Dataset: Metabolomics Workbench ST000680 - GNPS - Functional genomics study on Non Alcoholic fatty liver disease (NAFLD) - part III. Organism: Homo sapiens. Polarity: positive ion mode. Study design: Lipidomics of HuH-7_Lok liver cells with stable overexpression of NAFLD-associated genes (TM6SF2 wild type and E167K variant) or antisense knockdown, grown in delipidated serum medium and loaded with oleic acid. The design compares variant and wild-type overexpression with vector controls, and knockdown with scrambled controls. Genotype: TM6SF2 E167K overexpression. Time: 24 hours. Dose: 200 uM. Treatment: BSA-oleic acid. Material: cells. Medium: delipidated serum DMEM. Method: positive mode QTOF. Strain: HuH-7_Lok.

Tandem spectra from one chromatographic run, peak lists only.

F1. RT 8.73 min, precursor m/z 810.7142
184.0729:35 363.2927:4 448.3568:4 493.4255:25 495.4328:15 519.4391:17 521.4543:100 523.4764:9 547.4690:30 549.4869:53 551.4922:4 565.4769:5 575.5013:14 576.4951:5 577.5134:14 605.5387:7 625.5060:4 625.5367:4 627.5258:19 725.5992:4 750.5729:4 751.5239:30 775.6807:30 793.5234:7 793.6934:27

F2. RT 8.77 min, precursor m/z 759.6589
59.0635:21 184.0729:100 185.0750:12 415.0500:5 617.6248:5 618.6328:34 699.4760:5

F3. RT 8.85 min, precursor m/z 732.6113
184.0731:93 271.2401:5 289.2545:8 339.2881:14 385.3475:15 409.3311:100 433.3248:8 433.3454:15 463.3776:12 591.5258:6 601.5160:6 627.5410:20 647.5604:6 672.5964:7 672.6268:19 673.6197:12 674.5900:7 674.6278:5 697.5988:5 697.6240:7 714.6072:7 715.5873:12 715.6055:6 715.6373:20

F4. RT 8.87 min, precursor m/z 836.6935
519.4401:26 521.4532:11 536.4371:5 537.4507:11 545.4578:14 547.4716:80 549.4831:64 563.4724:5 564.4699:5 565.4715:10 573.4882:22 575.4979:52 576.5125:5 577.5087:10 591.4958:8 783.6798:10 801.6960:100 819.6933:25

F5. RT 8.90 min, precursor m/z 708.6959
59.0630:5 265.2521:4 409.3305:100 603.5338:65 691.5837:5

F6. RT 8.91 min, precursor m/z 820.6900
493.3842:34 493.4193:21 521.4245:100 547.4235:30 547.4672:41 548.4774:33 549.4857:87 550.4857:43 551.4319:20 561.4627:50 563.5013:99 573.4862:28 575.5198:23 576.5188:22 578.5261:21 603.5563:25 672.6322:44 672.6573:20 679.5615:28 743.6263:50 760.5578:51 762.5833:43 762.6108:22 785.6665:42 802.6906:71 802.7302:24 803.6599:62 803.6948:48

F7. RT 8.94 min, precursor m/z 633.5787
252.2678:9 253.2725:7 264.2691:100 265.2722:87 282.2787:15 283.2823:12 603.6284:9 615.6310:40 631.6243:4

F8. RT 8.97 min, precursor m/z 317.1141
88.1143:2 98.9788:2 169.1267:1 256.9628:21 256.9768:5 282.2417:4 299.2013:4 300.2802:1 317.1169:100

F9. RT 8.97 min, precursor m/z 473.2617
59.0600:39 59.0651:13 88.1096:16 88.1213:16 212.0690:12 301.1539:7 413.2773:100 414.2716:35

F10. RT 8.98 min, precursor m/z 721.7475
339.2888:18 340.2921:14 421.3662:16 422.3705:21 686.6162:100 704.6251:16

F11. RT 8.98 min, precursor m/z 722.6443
59.0623:3 177.1639:2 217.1974:2 245.1916:4 339.2892:3 340.2936:5 341.2955:3 405.3501:2 421.3670:3 422.3710:5 423.3593:32 646.6595:2 663.4612:2 687.6177:38 705.4963:4 705.6270:7 722.6473:100

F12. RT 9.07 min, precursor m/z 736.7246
59.0621:8 74.0984:4 179.0016:7 184.0740:6 194.9934:4 410.3324:7 411.3447:4 431.2878:15 435.3486:3 436.3599:10 437.3562:4 465.3930:4 466.3961:14 467.3838:3 467.4102:7 519.4407:6 631.5590:7 635.6486:12 635.6797:4 649.5386:3 663.4276:3 663.4484:5 683.5555:7 701.5740:45 701.6426:7 719.5186:21 719.5941:9 736.7255:100
